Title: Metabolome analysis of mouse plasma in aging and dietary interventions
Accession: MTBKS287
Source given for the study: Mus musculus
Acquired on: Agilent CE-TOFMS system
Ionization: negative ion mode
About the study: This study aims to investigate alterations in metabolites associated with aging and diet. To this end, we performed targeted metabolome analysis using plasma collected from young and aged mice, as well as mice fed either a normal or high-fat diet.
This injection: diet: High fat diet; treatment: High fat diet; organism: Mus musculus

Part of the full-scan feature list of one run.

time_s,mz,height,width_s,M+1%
687,92.224,4.4e3,7,-
687,118.267,2.0e3,5,-
688,92.247,4.2e3,5,-
688,62.089,1.4e3,5,-
688,60.536,3.8e3,5,-
688,106.025,1.8e3,5,-
688,121.496,1.8e3,7,-
688,92.766,1.3e3,4,-
689,59.940,8.0e3,5,-
689,58.971,4.3e3,7,-
689,122.036,2.9e3,7,-
689,150.048,1.6e3,6,-
690,61.112,2.7e3,9,-
690,294.981,1.8e3,51,-
690,61.884,1.4e3,5,-
690,92.598,1.6e3,6,-
691,120.984,2.4e3,8,-
691,121.419,1.8e3,5,-
692,94.988,2.3e3,5,-
692,118.704,1.7e3,10,-
693,150.044,1.4e3,5,-
694,58.571,3.3e3,9,-
694,106.021,1.8e3,14,-
694,61.117,2.7e3,6,-
694,144.996,2.2e3,206,-
694,121.291,2.1e3,5,-
694,61.938,1.4e3,9,-
695,194.988,2.7e3,22,-
696,60.184,6.8e3,18,-
698,58.937,4.6e3,7,-
698,77.999,3.7e3,8,-
698,60.763,3.2e3,9,-
698,123.993,1.8e3,11,-
698,118.717,1.8e3,7,-
698,121.522,1.7e3,8,-
698,120.184,7.1e3,6,-
698,61.089,3.4e3,6,-
698,118.261,2.1e3,5,-
698,118.324,2.0e3,5,-
699,58.678,4.1e3,6,-
